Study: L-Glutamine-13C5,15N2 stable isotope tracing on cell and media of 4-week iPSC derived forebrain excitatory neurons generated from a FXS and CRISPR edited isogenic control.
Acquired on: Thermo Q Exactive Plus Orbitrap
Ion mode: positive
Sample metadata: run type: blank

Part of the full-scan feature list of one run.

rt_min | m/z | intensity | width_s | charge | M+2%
9.13 | 114.092 | 1.2e6 | 16 | - | -
9.20 | 74.097 | 1.1e7 | 19 | - | -
9.20 | 131.118 | 3.6e6 | 14 | - | -
9.20 | 72.081 | 3.3e6 | 71 | - | -
9.20 | 115.123 | 2.0e6 | 41 | - | -
9.23 | 113.108 | 5.5e6 | 54 | - | -
9.25 | 241.031 | 2.5e6 | 10 | 1 | 10
9.28 | 123.056 | 1.7e6 | 14 | - | -
9.32 | 171.113 | 2.0e6 | 90 | - | -
9.32 | 87.092 | 1.1e6 | 101 | - | -
9.35 | 74.061 | 1.1e6 | 6 | - | -
9.37 | 347.121 | 3.0e6 | 13 | 1 | 6
9.37 | 86.097 | 1.0e6 | 9 | - | -
9.40 | 309.166 | 1.8e7 | 14 | 1 | 2
9.40 | 331.147 | 1.7e7 | 13 | 1 | 2
9.40 | 291.155 | 5.1e6 | 13 | 1 | -
9.40 | 147.113 | 3.0e6 | 165 | - | -
9.40 | 211.105 | 1.3e6 | 13 | 1 | -
9.40 | 114.092 | 1.2e6 | 17 | - | -
9.42 | 74.097 | 1.1e7 | 19 | - | -
9.42 | 104.107 | 5.2e6 | 6 | - | -
9.42 | 132.102 | 2.1e6 | 6 | - | -
9.42 | 128.071 | 1.1e6 | 82 | - | -
9.42 | 84.081 | 9.5e5 | 23 | - | -
9.45 | 130.159 | 1.8e6 | 13 | - | -
9.49 | 104.107 | 3.0e7 | 4 | - | -
9.52 | 72.081 | 3.0e6 | 13 | - | -
9.52 | 115.123 | 1.8e6 | 23 | - | -
9.57 | 123.055 | 1.9e6 | 13 | - | -
9.59 | 96.081 | 9.7e5 | 90 | - | -
9.61 | 104.107 | 2.1e8 | 7 | 1 | -
9.61 | 74.097 | 1.0e7 | 10 | - | -
9.61 | 88.076 | 5.5e6 | 59 | - | -
9.61 | 113.108 | 5.5e6 | 13 | - | -
9.61 | 131.118 | 4.7e6 | 13 | - | -
9.61 | 425.066 | 1.3e6 | 12 | 1 | 9
9.64 | 403.084 | 2.2e6 | 12 | 1 | 9
9.64 | 130.159 | 1.8e6 | 14 | - | -
9.66 | 123.055 | 1.7e6 | 6 | - | -
9.66 | 114.092 | 1.2e6 | 13 | - | -
9.66 | 105.104 | 9.5e5 | 16 | - | -
9.69 | 131.118 | 3.8e6 | 19 | - | -
9.69 | 104.111 | 1.3e6 | 16 | - | -
9.69 | 86.097 | 1.2e6 | 22 | - | -
9.69 | 90.092 | 1.1e6 | 102 | 1 | -
9.71 | 132.102 | 2.1e6 | 22 | - | -
9.73 | 123.055 | 1.8e6 | 20 | - | -
9.73 | 123.041 | 1.6e6 | 48 | - | -
9.78 | 113.108 | 5.1e6 | 10 | - | -
9.78 | 90.092 | 1.3e6 | 12 | - | -
9.85 | 105.111 | 4.4e6 | 7 | - | -
9.85 | 175.119 | 3.7e6 | 7 | - | -
9.85 | 359.153 | 1.9e6 | 14 | 1 | -
9.85 | 114.092 | 1.6e6 | 9 | - | -
9.88 | 130.159 | 1.7e6 | 13 | - | -
9.88 | 548.259 | 1.0e6 | 16 | - | -
9.90 | 337.171 | 2.2e8 | 14 | 1 | 2
9.90 | 265.112 | 3.8e7 | 26 | 1 | 4
9.90 | 122.071 | 1.1e7 | 27 | 1 | -
9.90 | 74.097 | 1.0e7 | 11 | - | -
9.90 | 144.048 | 4.6e6 | 14 | 1 | 5
9.90 | 217.129 | 2.4e6 | 13 | 1 | -
9.90 | 293.182 | 1.7e6 | 13 | 1 | -
9.90 | 441.145 | 1.0e6 | 14 | 1 | -
9.93 | 173.140 | 1.7e6 | 14 | 1 | -
9.95 | 175.119 | 6.7e6 | 10 | 1 | -
9.95 | 471.218 | 6.2e6 | 14 | 1 | 4
9.97 | 291.155 | 9.9e6 | 13 | 1 | 1
10.00 | 309.165 | 4.6e7 | 14 | 1 | 2
10.00 | 86.097 | 1.1e6 | 17 | 1 | -
10.00 | 273.144 | 1.1e6 | 14 | 1 | -
10.02 | 331.147 | 6.3e6 | 13 | 1 | 2
10.02 | 147.113 | 2.7e6 | 7 | 1 | -
10.02 | 116.071 | 1.9e6 | 17 | - | -
10.02 | 128.071 | 1.6e6 | 17 | 1 | -
10.02 | 123.056 | 1.5e6 | 9 | - | -
10.02 | 493.200 | 1.2e6 | 14 | 1 | -
10.02 | 520.253 | 1.1e6 | 14 | 1 | -
10.04 | 84.081 | 1.9e6 | 13 | 1 | -
10.07 | 112.087 | 2.2e6 | 33 | - | -
10.07 | 132.102 | 1.7e6 | 14 | - | -
10.09 | 74.097 | 9.9e6 | 9 | - | -
10.24 | 414.216 | 2.2e6 | 29 | - | -
10.24 | 442.147 | 1.1e6 | 13 | 1 | -
10.29 | 116.071 | 1.9e6 | 33 | - | -
10.31 | 413.213 | 1.3e7 | 29 | - | -
10.31 | 74.097 | 8.0e6 | 7 | - | -
10.33 | 131.118 | 3.4e6 | 13 | - | -
10.36 | 74.097 | 9.7e6 | 7 | - | -
10.36 | 114.092 | 1.1e6 | 14 | - | -
10.45 | 114.092 | 1.1e6 | 6 | - | -
10.48 | 156.077 | 3.9e6 | 6 | - | -
10.50 | 123.055 | 2.1e6 | 15 | - | -
10.50 | 115.123 | 1.6e6 | 42 | - | -
10.50 | 110.072 | 1.2e6 | 23 | - | -
10.53 | 239.106 | 2.0e7 | 6 | - | -
10.53 | 88.076 | 7.5e6 | 13 | - | -
10.53 | 154.087 | 5.2e6 | 6 | - | -
10.53 | 131.118 | 5.0e6 | 15 | - | -
10.53 | 111.092 | 3.4e6 | 153 | - | -
10.53 | 72.081 | 2.9e6 | 68 | - | -
10.53 | 132.102 | 2.6e6 | 28 | - | -
10.53 | 136.064 | 2.5e6 | 6 | - | -
10.53 | 171.113 | 1.8e6 | 16 | - | -
10.53 | 144.982 | 1.5e6 | 29 | - | -
10.53 | 234.077 | 1.5e6 | 6 | - | -
10.53 | 86.097 | 1.1e6 | 39 | - | -
10.58 | 74.097 | 1.3e7 | 20 | - | -
10.58 | 113.108 | 5.0e6 | 42 | - | -
10.60 | 156.077 | 3.6e6 | 7 | - | -
10.67 | 131.118 | 3.3e6 | 13 | - | -
10.67 | 74.061 | 1.2e6 | 20 | - | -
10.72 | 267.174 | 1.6e6 | 23 | - | -
10.79 | 123.055 | 2.0e6 | 29 | - | -
10.82 | 213.098 | 1.2e6 | 20 | 1 | 3
10.84 | 222.116 | 7.0e6 | 28 | 1 | 5
10.84 | 132.102 | 1.4e6 | 9 | - | -
10.84 | 316.140 | 1.1e6 | 17 | - | -
10.87 | 113.108 | 5.3e6 | 26 | - | -
10.87 | 111.092 | 2.7e6 | 26 | - | -
10.87 | 115.123 | 1.6e6 | 16 | - | -
10.89 | 88.076 | 5.4e6 | 29 | - | -
10.94 | 309.165 | 8.0e6 | 17 | 1 | 2
10.94 | 131.118 | 3.6e6 | 13 | - | -
10.96 | 413.213 | 1.9e6 | 29 | 1 | 3
10.96 | 132.102 | 1.6e6 | 22 | - | -
10.96 | 331.147 | 1.1e6 | 20 | 1 | -
10.96 | 74.061 | 1.0e6 | 41 | - | -
11.01 | 74.097 | 9.7e6 | 9 | - | -
11.06 | 88.076 | 5.2e6 | 4 | - | -
11.08 | 115.123 | 1.8e6 | 28 | - | -
11.11 | 131.118 | 3.1e6 | 12 | - | -
11.11 | 123.055 | 1.8e6 | 7 | - | -
11.13 | 96.081 | 9.4e5 | 12 | - | -
11.18 | 74.097 | 1.1e7 | 13 | - | -
11.18 | 113.108 | 5.5e6 | 12 | - | -
11.23 | 123.055 | 1.9e6 | 16 | - | -
11.25 | 74.097 | 1.1e7 | 14 | - | -
11.28 | 131.118 | 3.1e6 | 9 | - | -
11.37 | 132.102 | 1.5e6 | 12 | - | -
11.40 | 128.954 | 1.2e6 | 23 | - | -
11.42 | 123.041 | 1.8e6 | 88 | - | -
11.49 | 131.118 | 4.8e6 | 9 | - | -
11.49 | 132.102 | 1.5e6 | 10 | - | -
11.49 | 74.061 | 1.1e6 | 15 | - | -
11.52 | 113.108 | 5.6e6 | 20 | - | -
11.52 | 111.092 | 3.0e6 | 36 | - | -
11.52 | 175.119 | 1.9e6 | 46 | - | -
11.54 | 123.056 | 2.0e6 | 10 | - | -
11.57 | 88.076 | 5.9e6 | 7 | - | -
11.64 | 96.081 | 1.0e6 | 17 | - | -
11.66 | 74.097 | 1.3e7 | 26 | - | -
11.66 | 123.055 | 2.0e6 | 10 | - | -
11.66 | 90.092 | 1.1e6 | 9 | - | -
11.74 | 191.139 | 1.0e6 | 31 | 1 | -
11.76 | 88.076 | 6.4e6 | 35 | - | -
11.76 | 131.118 | 3.8e6 | 20 | - | -
11.76 | 130.159 | 1.9e6 | 167 | - | -
11.76 | 90.092 | 1.1e6 | 10 | - | -
11.76 | 74.061 | 1.1e6 | 15 | - | -
11.81 | 123.055 | 1.9e6 | 7 | - | -
11.81 | 96.081 | 9.6e5 | 10 | - | -
11.88 | 132.102 | 1.3e6 | 20 | - | -
11.88 | 128.954 | 1.2e6 | 19 | - | -
11.91 | 123.041 | 1.6e6 | 26 | - | -
11.91 | 90.092 | 9.9e5 | 6 | - | -
11.93 | 74.097 | 1.2e7 | 20 | - | -
11.98 | 128.954 | 1.3e6 | 12 | - | -
12.00 | 90.092 | 1.0e6 | 6 | - | -
12.03 | 74.061 | 1.1e6 | 19 | 1 | -
12.08 | 72.081 | 2.9e6 | 70 | - | -
12.08 | 123.041 | 1.6e6 | 10 | - | -
12.12 | 87.092 | 1.2e6 | 131 | - | -
12.17 | 123.055 | 2.3e6 | 32 | - | -
12.20 | 131.118 | 4.4e6 | 35 | - | -
12.22 | 111.092 | 3.1e6 | 64 | - | -
12.22 | 96.081 | 1.0e6 | 12 | - | -
12.24 | 251.160 | 8.6e7 | 29 | 1 | 1
12.24 | 113.108 | 6.5e6 | 72 | - | -
12.24 | 72.081 | 3.1e6 | 12 | - | -
12.24 | 114.092 | 2.4e6 | 70 | - | -
12.24 | 115.123 | 2.1e6 | 65 | - | -
12.24 | 234.133 | 2.0e6 | 27 | - | -
12.24 | 90.092 | 1.2e6 | 26 | - | -
12.27 | 74.097 | 1.1e7 | 6 | - | -
12.27 | 233.149 | 6.3e6 | 27 | 1 | -
12.27 | 273.142 | 2.2e6 | 22 | 1 | -
12.27 | 123.041 | 1.6e6 | 27 | - | -
12.27 | 87.092 | 1.5e6 | 78 | - | -
12.27 | 198.112 | 1.1e6 | 29 | 1 | -
12.29 | 215.139 | 1.3e6 | 29 | - | -
12.32 | 147.113 | 3.9e6 | 22 | - | -
12.36 | 84.081 | 2.0e6 | 6 | - | -
12.44 | 129.102 | 1.1e6 | 23 | - | -
12.46 | 74.097 | 1.4e7 | 16 | 1 | -
12.46 | 72.081 | 3.2e6 | 12 | - | -
12.46 | 96.081 | 1.0e6 | 25 | - | -
12.49 | 84.081 | 9.0e6 | 7 | - | -
12.49 | 462.248 | 2.2e6 | 19 | 1 | 5
12.51 | 132.102 | 1.2e6 | 12 | - | -
12.53 | 147.113 | 4.6e7 | 9 | 1 | -
12.53 | 191.103 | 1.7e6 | 19 | 1 | -
12.53 | 128.071 | 1.0e6 | 22 | - | -
12.56 | 130.086 | 2.8e7 | 17 | 1 | -
12.56 | 191.077 | 2.3e6 | 23 | 1 | -
12.56 | 131.090 | 1.8e6 | 17 | 1 | -
12.56 | 169.095 | 1.1e6 | 14 | - | -
12.58 | 413.213 | 3.6e6 | 20 | 1 | 3
12.58 | 148.116 | 3.1e6 | 14 | 1 | -
12.61 | 175.119 | 6.6e6 | 13 | - | -
12.61 | 129.102 | 1.8e6 | 19 | 1 | -
12.61 | 358.200 | 1.4e6 | 17 | 1 | 5
12.63 | 72.081 | 3.2e6 | 14 | - | -
12.65 | 84.081 | 9.6e6 | 10 | - | -
12.65 | 114.092 | 1.6e6 | 22 | - | -
12.70 | 128.071 | 1.4e6 | 42 | - | -
12.73 | 115.123 | 1.9e6 | 32 | - | -
12.73 | 132.102 | 1.3e6 | 19 | - | -
12.73 | 90.092 | 1.1e6 | 16 | 1 | -
12.77 | 74.097 | 1.3e7 | 14 | - | -
12.80 | 84.081 | 2.8e6 | 14 | - | -
12.80 | 123.056 | 2.1e6 | 17 | - | -
12.85 | 131.118 | 3.3e6 | 6 | - | -
12.87 | 123.040 | 1.4e6 | 22 | - | -
12.92 | 131.118 | 3.2e6 | 13 | - | -
12.92 | 130.159 | 1.8e6 | 142 | - | -
12.97 | 130.086 | 1.6e6 | 14 | - | -
12.97 | 130.098 | 1.0e6 | 10 | - | -
12.99 | 88.076 | 6.4e6 | 17 | - | -
12.99 | 123.055 | 2.2e6 | 9 | - | -
13.01 | 90.092 | 1.1e6 | 19 | - | -
13.04 | 197.101 | 2.9e6 | 25 | 1 | -
13.04 | 116.071 | 2.3e6 | 183 | - | -
13.04 | 181.139 | 2.0e6 | 25 | - | -
13.04 | 386.206 | 1.9e6 | 26 | - | -
13.04 | 176.116 | 1.8e6 | 25 | 1 | -
13.04 | 219.109 | 1.5e6 | 22 | 1 | -
13.04 | 219.083 | 1.2e6 | 27 | 1 | -
13.06 | 114.092 | 1.3e6 | 13 | - | -
13.06 | 130.098 | 1.3e6 | 6 | 1 | -
13.06 | 371.212 | 1.1e6 | 14 | 1 | -
13.09 | 175.119 | 1.2e8 | 25 | 1 | -
13.09 | 158.092 | 1.1e6 | 26 | 1 | -
13.09 | 349.230 | 9.9e5 | 17 | 1 | -
13.14 | 74.097 | 1.3e7 | 16 | - | -
13.16 | 88.076 | 6.6e6 | 9 | - | -
13.16 | 131.118 | 3.2e6 | 10 | - | -
13.28 | 74.097 | 1.1e7 | 6 | - | -
13.30 | 88.076 | 6.0e6 | 6 | - | -
13.38 | 113.108 | 5.4e6 | 15 | - | -
13.38 | 131.118 | 3.1e6 | 9 | - | -
13.40 | 123.055 | 2.4e6 | 26 | - | -
13.45 | 112.087 | 1.4e6 | 54 | - | -
13.57 | 74.097 | 1.3e7 | 25 | - | -
13.57 | 88.076 | 6.4e6 | 41 | - | -
13.57 | 131.118 | 3.5e6 | 20 | - | -
13.57 | 90.092 | 1.1e6 | 16 | - | -
13.59 | 128.954 | 1.4e6 | 13 | - | -
13.64 | 113.108 | 5.8e6 | 28 | - | -
13.67 | 72.081 | 3.1e6 | 61 | - | -
13.69 | 128.954 | 1.5e6 | 13 | - | -
13.71 | 74.097 | 1.2e7 | 13 | - | -
13.76 | 96.081 | 1.0e6 | 45 | - | -
13.86 | 74.097 | 1.1e7 | 7 | - | -
13.91 | 123.056 | 2.6e6 | 7 | - | -
13.93 | 131.118 | 2.8e6 | 9 | - | -
13.93 | 128.954 | 1.5e6 | 7 | - | -
14.01 | 123.041 | 1.7e6 | 42 | - | -
14.03 | 147.113 | 1.6e6 | 35 | - | -
14.05 | 128.954 | 1.5e6 | 6 | - | -
14.08 | 113.108 | 4.9e6 | 30 | - | -
14.10 | 131.118 | 3.1e6 | 16 | - | -
14.13 | 116.071 | 1.6e6 | 89 | - | -
14.15 | 128.954 | 1.5e6 | 6 | - | -
14.30 | 131.118 | 2.8e6 | 10 | - | -
14.30 | 123.055 | 2.6e6 | 30 | - | -
14.39 | 132.102 | 1.2e6 | 15 | - | -
14.44 | 111.092 | 2.3e6 | 10 | - | -
14.51 | 74.097 | 1.1e7 | 6 | - | -
14.54 | 72.081 | 3.0e6 | 13 | - | -
14.63 | 74.097 | 1.1e7 | 19 | - | -
14.68 | 88.076 | 5.7e6 | 9 | - | -
14.68 | 132.102 | 1.1e6 | 10 | - | -
14.78 | 74.097 | 1.2e7 | 6 | - | -
14.78 | 113.108 | 5.0e6 | 39 | - | -
14.80 | 131.118 | 3.3e6 | 32 | - | -
14.80 | 111.092 | 2.4e6 | 39 | - | -
14.97 | 72.081 | 3.3e6 | 28 | - | -
14.97 | 90.092 | 1.1e6 | 20 | - | -
15.00 | 74.097 | 1.2e7 | 10 | - | -
15.00 | 88.076 | 6.3e6 | 25 | - | -
15.09 | 88.076 | 6.2e6 | 4 | - | -
15.09 | 123.055 | 2.8e6 | 39 | - | -
15.12 | 147.113 | 1.7e6 | 49 | - | -
15.14 | 132.102 | 1.2e6 | 26 | - | -
15.17 | 74.061 | 9.5e5 | 14 | - | -
15.24 | 88.076 | 5.7e6 | 9 | - | -
15.31 | 74.097 | 1.2e7 | 17 | - | -
15.31 | 72.081 | 3.3e6 | 14 | - | -
15.31 | 132.102 | 1.1e6 | 12 | - | -
15.31 | 90.092 | 1.1e6 | 16 | - | -
15.36 | 74.097 | 1.2e7 | 7 | - | -
15.36 | 123.055 | 2.8e6 | 20 | - | -
15.45 | 131.118 | 4.2e6 | 25 | - | -
15.45 | 147.113 | 1.9e6 | 12 | - | -
15.48 | 136.062 | 9.5e5 | 6 | - | -
15.50 | 74.097 | 1.1e7 | 6 | - | -
15.53 | 72.081 | 3.5e6 | 16 | - | -
15.60 | 123.055 | 2.9e6 | 14 | - | -
15.67 | 131.118 | 4.4e6 | 14 | - | -
15.67 | 136.062 | 9.5e5 | 13 | - | -
15.74 | 147.113 | 1.7e6 | 36 | - | -
15.74 | 90.092 | 1.1e6 | 13 | - | -
15.84 | 72.081 | 3.9e6 | 14 | - | -
15.86 | 131.118 | 5.5e6 | 26 | - | -
15.86 | 90.092 | 1.3e6 | 17 | - | -
15.91 | 74.097 | 1.4e7 | 10 | - | -
15.98 | 136.062 | 9.5e5 | 24 | - | -
16.10 | 72.081 | 3.9e6 | 6 | - | -
16.13 | 90.092 | 1.2e6 | 6 | - | -
16.15 | 74.061 | 1.1e6 | 27 | - | -
16.17 | 132.102 | 1.0e6 | 10 | - | -
16.25 | 130.159 | 1.7e6 | 68 | - | -
16.29 | 113.108 | 5.2e6 | 10 | - | -
16.32 | 74.097 | 1.6e7 | 16 | - | -
16.32 | 72.081 | 4.7e6 | 16 | - | -
16.32 | 90.092 | 1.3e6 | 17 | - | -
16.34 | 131.118 | 5.3e6 | 12 | - | -
16.42 | 88.076 | 6.0e6 | 7 | - | -
